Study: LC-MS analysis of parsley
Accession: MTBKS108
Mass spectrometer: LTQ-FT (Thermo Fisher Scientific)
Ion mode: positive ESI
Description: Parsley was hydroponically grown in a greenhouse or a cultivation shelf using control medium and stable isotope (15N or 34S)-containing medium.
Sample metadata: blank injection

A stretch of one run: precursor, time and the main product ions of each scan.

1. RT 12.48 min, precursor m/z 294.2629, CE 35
#MZ	Abundance
249.0116	999
275.9525	52

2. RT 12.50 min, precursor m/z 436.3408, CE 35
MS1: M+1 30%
#MZ	Abundance
390.4435	152
391.0818	999

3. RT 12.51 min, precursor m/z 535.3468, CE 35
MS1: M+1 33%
#MZ	Abundance
267.0469	150
281.0530	370
519.3386	999

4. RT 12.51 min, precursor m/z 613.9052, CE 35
#MZ	Abundance
269.1116	719
281.1349	431
487.9780	539
594.6717	469
596.1000	999

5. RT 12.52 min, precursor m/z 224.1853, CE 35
#MZ	Abundance
177.8685	61
182.9958	627
207.0234	999
208.0553	293

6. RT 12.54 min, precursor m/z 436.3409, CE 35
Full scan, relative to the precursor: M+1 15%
#MZ	Abundance
391.0361	999

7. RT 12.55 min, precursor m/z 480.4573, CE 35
#MZ	Abundance
149.0037	269
367.6742	346
436.0351	231
443.8769	511
461.7746	999
463.0219	326
464.8311	323

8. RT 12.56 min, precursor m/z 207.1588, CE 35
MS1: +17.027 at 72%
#MZ	Abundance
88.9532	258
106.9798	45
133.0282	501
145.0512	323
151.0682	999
160.9547	46
166.0178	41
189.0911	137

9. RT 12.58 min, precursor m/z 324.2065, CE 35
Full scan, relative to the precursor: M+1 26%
#MZ	Abundance
268.1611	999
278.9205	54

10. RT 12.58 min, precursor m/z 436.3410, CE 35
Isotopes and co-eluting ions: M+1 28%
#MZ	Abundance
390.4530	72
391.0979	999

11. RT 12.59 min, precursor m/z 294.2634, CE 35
#MZ	Abundance
248.9509	999
252.9016	67
276.0320	41

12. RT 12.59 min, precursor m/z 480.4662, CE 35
#MZ	Abundance
373.2146	74
436.8078	106
438.8185	82
461.8696	999
462.8242	82
466.7246	435

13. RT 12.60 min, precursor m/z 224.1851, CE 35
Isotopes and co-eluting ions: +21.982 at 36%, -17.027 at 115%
#MZ	Abundance
177.9934	62
182.8547	684
200.7785	55
206.0627	61
207.0496	999
208.1285	191

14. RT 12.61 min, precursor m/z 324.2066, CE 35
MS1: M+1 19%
#MZ	Abundance
268.1656	999
278.9743	46

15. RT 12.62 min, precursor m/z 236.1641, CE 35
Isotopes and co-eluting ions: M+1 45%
#MZ	Abundance
151.0678	95
165.9705	999

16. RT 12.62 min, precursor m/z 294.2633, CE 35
#MZ	Abundance
173.1667	48
249.0624	999
252.8291	47
275.9552	41

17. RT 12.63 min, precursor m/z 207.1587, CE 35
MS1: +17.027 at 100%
#MZ	Abundance
88.9672	215
133.0567	463
145.0099	298
150.9489	999
189.1071	94

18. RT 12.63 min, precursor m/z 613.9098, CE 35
#MZ	Abundance
281.2751	800
356.9690	850
484.0505	445
559.8828	714
569.8881	686
576.1042	668
578.2571	468
581.5798	999
595.7298	798

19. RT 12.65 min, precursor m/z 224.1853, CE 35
#MZ	Abundance
177.9721	53
182.9740	593
206.0810	60
207.0442	999
208.0848	228

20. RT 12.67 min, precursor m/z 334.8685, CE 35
#MZ	Abundance
172.0271	125
209.0535	366
244.9893	173
271.1418	336
275.9070	118
277.9854	118
288.7086	419
290.7998	347
293.7629	708
316.9197	999

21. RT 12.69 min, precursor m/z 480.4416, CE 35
#MZ	Abundance
392.0649	444
421.0611	999
434.1786	356
440.1716	437
461.9517	927
463.1423	575
464.3350	328
466.1767	274
469.5650	663

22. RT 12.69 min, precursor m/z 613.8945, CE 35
#MZ	Abundance
303.1530	654
451.7599	485
562.4890	544
595.8522	999

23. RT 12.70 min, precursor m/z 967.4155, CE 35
#MZ	Abundance
949.9201	999

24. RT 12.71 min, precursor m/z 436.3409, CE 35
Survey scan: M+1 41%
#MZ	Abundance
390.8205	116
392.0678	999
418.8650	67
420.2663	50

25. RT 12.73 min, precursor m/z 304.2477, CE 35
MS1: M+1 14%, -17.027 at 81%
#MZ	Abundance
199.0924	147
262.9489	292
280.8024	72
285.9879	265
286.9627	999

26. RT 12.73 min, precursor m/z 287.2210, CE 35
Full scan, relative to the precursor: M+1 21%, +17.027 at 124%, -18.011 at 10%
#MZ	Abundance
123.1208	184
124.9423	180
160.9266	173
174.9811	820
186.9283	240
231.2389	436
246.1380	333
269.1812	999
270.2700	559
270.9203	243

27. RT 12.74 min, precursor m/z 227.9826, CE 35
#MZ	Abundance
186.9281	999
209.2217	57

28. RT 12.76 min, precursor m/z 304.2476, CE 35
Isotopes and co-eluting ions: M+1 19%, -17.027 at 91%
#MZ	Abundance
199.1500	137
262.8811	447
280.8709	103
285.9319	220
286.7944	999

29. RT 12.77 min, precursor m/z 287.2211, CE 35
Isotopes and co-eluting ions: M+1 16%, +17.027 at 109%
#MZ	Abundance
124.9266	248
188.9705	355
199.1884	425
222.9950	405
224.8446	999
227.0087	282
245.0849	267
245.9895	669
269.1371	890
270.0942	349

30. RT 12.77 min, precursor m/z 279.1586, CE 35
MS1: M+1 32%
#MZ	Abundance
149.0063	198
166.9306	41
204.9106	999
261.2171	67

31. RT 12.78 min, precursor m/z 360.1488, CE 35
#MZ	Abundance
197.9919	53
288.9804	328
297.1274	72
307.0145	76
318.7068	136
324.3553	425
324.9656	999
342.1256	724
342.7937	691
343.4264	81

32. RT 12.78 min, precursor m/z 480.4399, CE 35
#MZ	Abundance
237.2059	367
362.1347	793
390.0553	827
423.9749	347
426.8142	392
438.0698	666
438.6808	585
461.8771	683
464.9344	999
467.2333	364

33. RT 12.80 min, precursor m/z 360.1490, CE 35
#MZ	Abundance
126.8434	72
258.9112	73
261.9582	63
289.0211	270
301.1711	56
305.6715	51
306.9575	306
325.1517	977
340.9001	98
342.7764	999

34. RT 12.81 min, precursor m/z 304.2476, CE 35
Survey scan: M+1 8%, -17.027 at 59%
#MZ	Abundance
198.9914	124
227.0481	52
241.0890	53
244.9703	93
259.1039	44
262.9484	197
286.2012	498
286.8203	999

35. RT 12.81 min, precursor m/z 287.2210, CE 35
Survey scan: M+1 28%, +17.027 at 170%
#MZ	Abundance
175.0250	136
186.8361	152
199.1719	211
211.2265	133
225.0124	395
229.2783	159
231.2346	141
242.9334	161
246.1337	176
269.2033	999

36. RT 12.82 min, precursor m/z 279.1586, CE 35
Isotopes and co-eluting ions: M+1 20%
#MZ	Abundance
149.0131	260
204.7691	999
243.1570	64
261.0893	81

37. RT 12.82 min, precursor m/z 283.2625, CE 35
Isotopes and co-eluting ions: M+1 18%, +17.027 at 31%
#MZ	Abundance
94.8977	187
108.9716	104
120.8984	110
135.1539	150
149.1464	187
212.9677	101
241.0563	137
247.2470	533
265.2978	999
267.0913	114

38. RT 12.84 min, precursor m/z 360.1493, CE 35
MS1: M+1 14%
#MZ	Abundance
126.9823	71
219.2102	66
288.9565	155
306.9119	132
314.0400	65
318.9013	54
324.3193	167
324.9860	999
342.2932	368
343.0097	662

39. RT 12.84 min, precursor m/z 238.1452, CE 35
#MZ	Abundance
163.9031	155
166.0292	187
167.0870	419
167.9822	129
177.9346	202
189.9041	999
193.0386	117
207.0928	125
207.8110	652
220.2740	54

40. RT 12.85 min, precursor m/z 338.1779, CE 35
#MZ	Abundance
246.2299	162
264.1580	81
275.1996	55
289.8718	61
291.9888	60
293.1344	999
302.7919	43

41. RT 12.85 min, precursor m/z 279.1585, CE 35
#MZ	Abundance
149.0106	277
167.0666	60
204.8586	999
237.1217	41
261.2787	111

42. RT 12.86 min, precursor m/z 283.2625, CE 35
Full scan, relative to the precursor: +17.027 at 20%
#MZ	Abundance
95.0177	280
108.9070	164
121.0720	112
123.0993	92
135.0825	176
149.1343	169
163.1646	150
241.0779	147
265.2023	999
267.0827	145

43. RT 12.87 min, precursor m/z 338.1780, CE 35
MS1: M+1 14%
#MZ	Abundance
246.1034	169
273.9402	41
292.1918	144
293.1321	999

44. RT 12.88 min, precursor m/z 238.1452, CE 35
#MZ	Abundance
151.1187	42
164.0336	174
165.9992	177
167.0644	328
168.1497	41
177.8969	264
189.8086	999
207.1520	165
207.9093	697

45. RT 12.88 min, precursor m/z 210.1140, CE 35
#MZ	Abundance
192.9495	999

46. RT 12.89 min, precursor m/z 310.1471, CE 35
#MZ	Abundance
293.0882	999

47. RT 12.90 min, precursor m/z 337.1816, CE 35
#MZ	Abundance
145.8830	48
238.8034	180
245.0202	588
247.9495	55
249.2321	110
292.2194	999
293.9839	113
301.2372	77
302.0043	197
319.0072	429

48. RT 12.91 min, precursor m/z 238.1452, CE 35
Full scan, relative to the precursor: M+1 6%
#MZ	Abundance
163.8959	160
166.0072	139
167.0191	289
178.0204	229
189.8286	999
193.0335	56
207.2271	187
207.9091	522

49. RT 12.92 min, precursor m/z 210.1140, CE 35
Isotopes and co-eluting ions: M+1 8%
#MZ	Abundance
192.9722	999

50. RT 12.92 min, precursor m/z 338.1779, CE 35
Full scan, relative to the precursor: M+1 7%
#MZ	Abundance
246.1253	100
264.0999	80
293.1030	999
319.8086	101

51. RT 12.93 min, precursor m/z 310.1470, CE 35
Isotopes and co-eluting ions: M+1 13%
#MZ	Abundance
293.0540	999

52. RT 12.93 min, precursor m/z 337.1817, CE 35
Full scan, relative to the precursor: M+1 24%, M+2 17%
#MZ	Abundance
200.0089	55
223.8160	55
238.9477	151
244.9857	417
256.1313	65
274.2877	125
281.0110	105
292.0287	999
302.0952	55
318.9032	213

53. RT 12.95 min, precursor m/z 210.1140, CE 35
#MZ	Abundance
192.9609	999

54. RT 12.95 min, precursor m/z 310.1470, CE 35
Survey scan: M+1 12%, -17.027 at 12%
#MZ	Abundance
293.0446	999

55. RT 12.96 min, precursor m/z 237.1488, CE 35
#MZ	Abundance
151.0214	89
151.9714	72
166.0103	999
167.1141	746
190.9664	48
218.9976	70
222.1929	44

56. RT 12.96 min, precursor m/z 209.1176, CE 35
#MZ	Abundance
116.9460	86
134.9340	120
160.8988	133
162.9740	88
173.0436	999
191.0115	201
192.0654	662

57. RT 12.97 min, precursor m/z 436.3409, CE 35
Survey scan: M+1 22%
#MZ	Abundance
390.4095	82
391.1251	999

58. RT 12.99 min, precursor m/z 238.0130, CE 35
#MZ	Abundance
163.9709	181
166.0942	204
167.0337	413
177.8938	237
189.8609	999
207.0168	55
207.7599	615

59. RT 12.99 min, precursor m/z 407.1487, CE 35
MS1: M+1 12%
#MZ	Abundance
215.1240	999
315.0202	59
361.1413	91
365.9866	43

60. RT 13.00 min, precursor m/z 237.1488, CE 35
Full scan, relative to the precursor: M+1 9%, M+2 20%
#MZ	Abundance
150.9794	114
152.0364	76
166.0155	999
166.9361	649
219.0546	51
222.0572	46

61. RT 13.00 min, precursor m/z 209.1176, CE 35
#MZ	Abundance
116.8992	78
135.0202	121
160.8634	129
163.0000	118
173.0063	999
191.0325	208
191.9651	631

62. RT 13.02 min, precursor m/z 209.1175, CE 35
#MZ	Abundance
116.9746	90
135.0229	113
160.8446	129
163.0265	127
173.0002	999
190.9865	190
191.9547	632

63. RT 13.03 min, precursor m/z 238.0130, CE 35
#MZ	Abundance
163.8250	168
166.1019	223
167.1031	387
177.8785	278
189.8885	999
207.1171	128

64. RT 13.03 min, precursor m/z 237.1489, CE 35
#MZ	Abundance
151.1210	72
165.9991	999
167.0242	705
218.9909	83

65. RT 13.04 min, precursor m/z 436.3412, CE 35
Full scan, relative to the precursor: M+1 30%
#MZ	Abundance
390.2868	73
390.9832	999

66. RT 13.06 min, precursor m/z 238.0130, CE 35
#MZ	Abundance
163.9338	151
165.9634	174
167.0769	370
177.8877	256
189.9031	999
206.7932	73

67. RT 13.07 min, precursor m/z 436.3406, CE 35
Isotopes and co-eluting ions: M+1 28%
#MZ	Abundance
391.1393	999

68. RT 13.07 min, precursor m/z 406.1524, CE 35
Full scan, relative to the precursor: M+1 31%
#MZ	Abundance
215.0847	999
361.1055	63
389.0538	77

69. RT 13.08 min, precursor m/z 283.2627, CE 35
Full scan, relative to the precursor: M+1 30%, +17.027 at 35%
#MZ	Abundance
95.0094	226
108.9785	96
120.9627	100
135.1006	199
149.1279	129
163.1381	99
177.1749	88
247.1719	549
265.2259	999
266.8858	119

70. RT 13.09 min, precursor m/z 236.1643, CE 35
#MZ	Abundance
151.0514	94
166.0790	999
176.9405	45

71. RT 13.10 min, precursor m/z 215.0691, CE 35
#MZ	Abundance
101.9273	185
110.9786	95
127.0182	336
129.0037	283
141.0322	146
145.0263	170
159.0203	153
173.1281	195
179.0478	97
197.1341	999

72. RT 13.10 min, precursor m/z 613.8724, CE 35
#MZ	Abundance
226.9097	345
249.2747	896
356.2156	999
377.8724	400
560.8591	501
567.8799	745
570.1857	235
578.0379	609
595.5146	547

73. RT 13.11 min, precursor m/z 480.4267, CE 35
#MZ	Abundance
228.1962	163
387.9915	434
435.1888	999
441.7452	242
461.9992	389
463.2382	150
464.1122	207

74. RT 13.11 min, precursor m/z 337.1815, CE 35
#MZ	Abundance
239.0073	428
244.9995	701
279.3307	152
288.9486	115
292.2546	808
293.1951	175
295.7162	118
305.0462	126
319.2046	999
320.2065	197

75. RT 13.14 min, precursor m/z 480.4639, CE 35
#MZ	Abundance
381.8418	311
387.6619	163
422.1622	321
432.1229	561
435.4134	469
442.6736	163
461.9266	999
463.2013	801

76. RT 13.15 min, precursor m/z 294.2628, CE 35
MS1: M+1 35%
#MZ	Abundance
248.9941	999

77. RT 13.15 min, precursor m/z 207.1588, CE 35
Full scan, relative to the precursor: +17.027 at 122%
#MZ	Abundance
88.9719	185
133.0447	438
145.0942	337
151.0105	999
189.0195	108

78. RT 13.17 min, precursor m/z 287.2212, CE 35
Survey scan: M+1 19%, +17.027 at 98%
#MZ	Abundance
162.8256	217
175.0261	486
195.0439	215
203.1326	189
225.0201	650
230.9919	247
241.0783	249
269.0786	999
269.9979	531
271.0134	276

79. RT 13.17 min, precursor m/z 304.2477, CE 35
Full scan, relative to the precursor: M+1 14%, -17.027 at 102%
#MZ	Abundance
199.1102	125
245.0309	90
262.9361	147
273.9149	41
286.2552	615
286.9792	999
304.2469	44

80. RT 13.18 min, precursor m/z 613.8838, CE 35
#MZ	Abundance
222.0917	304
314.7563	300
359.2327	416
418.3184	366
504.1514	523
551.8550	431
560.1210	569
572.8685	355
590.9037	999
596.2748	787

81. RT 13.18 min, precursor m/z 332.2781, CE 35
#MZ	Abundance
209.7825	99
213.8821	60
236.0657	61
252.9835	156
255.0278	76
256.0488	169
271.8620	172
278.7599	56
299.1075	161
313.8978	999

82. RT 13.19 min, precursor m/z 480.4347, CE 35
#MZ	Abundance
198.0356	676
402.1528	417
424.4261	413
431.9174	343
434.1352	999
438.7878	813
444.7130	388
461.7604	390
462.6521	674
471.3196	510

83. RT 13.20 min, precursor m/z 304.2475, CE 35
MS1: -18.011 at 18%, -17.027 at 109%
#MZ	Abundance
199.2462	66
244.9250	72
262.9485	84
285.8715	155
286.7096	999

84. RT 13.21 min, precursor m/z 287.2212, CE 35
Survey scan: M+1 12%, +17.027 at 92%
#MZ	Abundance
124.9301	135
163.1016	155
175.0024	312
186.9717	250
199.0325	295
213.1534	182
222.8734	154
224.9240	333
231.2271	125
269.1730	999

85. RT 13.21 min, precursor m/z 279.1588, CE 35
#MZ	Abundance
149.0176	264
166.9897	49
204.8407	999
261.2320	69

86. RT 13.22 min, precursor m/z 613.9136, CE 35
#MZ	Abundance
355.0527	568
358.2735	998
559.9796	493
597.1772	999
597.9471	655

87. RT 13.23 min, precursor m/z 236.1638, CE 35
#MZ	Abundance
151.0863	85
166.0228	999
176.9874	45
221.1970	40

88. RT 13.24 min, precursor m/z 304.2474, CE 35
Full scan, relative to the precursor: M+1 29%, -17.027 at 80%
#MZ	Abundance
199.1406	73
244.8435	69
262.9578	130
286.2382	291
286.9187	999

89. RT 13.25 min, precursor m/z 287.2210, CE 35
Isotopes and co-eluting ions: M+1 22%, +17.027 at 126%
#MZ	Abundance
110.8409	194
163.1843	174
175.1122	316
187.0479	284
188.8737	210
199.0759	478
222.9712	172
224.9727	605
269.1291	999
270.1401	174

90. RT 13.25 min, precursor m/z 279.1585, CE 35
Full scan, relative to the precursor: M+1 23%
#MZ	Abundance
148.9072	312
166.9756	80
204.9738	999
261.1487	78

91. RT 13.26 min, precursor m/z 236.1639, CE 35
#MZ	Abundance
151.0863	84
166.0464	999

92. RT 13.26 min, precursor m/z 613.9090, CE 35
#MZ	Abundance
358.1810	474
550.6030	702
568.1484	495
573.0762	357
577.3997	444
590.1353	999
595.6547	357
596.7581	416

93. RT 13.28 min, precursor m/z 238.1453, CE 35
#MZ	Abundance
163.8931	250
165.9808	239
167.0229	566
168.1640	370
178.0472	181
189.8525	999
193.0455	431
196.9621	237
208.0263	260
220.0332	332

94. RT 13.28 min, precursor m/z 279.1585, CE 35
#MZ	Abundance
149.0118	269
167.0503	65
204.8538	999
261.1263	77

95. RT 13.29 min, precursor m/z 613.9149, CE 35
#MZ	Abundance
378.0870	393
516.3137	303
522.0283	160
567.7341	176
578.0418	426
584.2698	391
596.2471	411
597.1797	999
598.4495	485

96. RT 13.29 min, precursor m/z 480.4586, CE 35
#MZ	Abundance
309.3140	202
405.7607	103
433.9101	223
439.8134	363
453.6940	112
461.9389	999
463.1897	183
463.9560	384

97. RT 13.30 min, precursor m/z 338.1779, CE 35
#MZ	Abundance
264.1723	255
275.3104	108
291.6817	108
293.1603	811
294.0716	410
296.7022	204
297.3432	102
307.7898	208
320.1895	999
321.0681	322

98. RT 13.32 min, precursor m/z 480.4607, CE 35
#MZ	Abundance
382.1273	197
416.8407	695
427.0006	494
434.0294	343
435.0764	421
438.1227	346
439.2171	462
448.1423	290
462.5014	924
463.3944	999

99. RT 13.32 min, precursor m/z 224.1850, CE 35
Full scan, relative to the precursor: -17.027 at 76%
#MZ	Abundance
177.9997	57
182.9572	730
206.1546	102
207.1089	999
208.0578	251
210.0704	42

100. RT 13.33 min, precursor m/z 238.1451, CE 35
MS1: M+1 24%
#MZ	Abundance
166.1126	175
167.1633	913
168.1720	523
175.1622	161
189.8138	809
193.1388	733
207.7980	999
220.2671	279
221.0749	194
222.1631	175
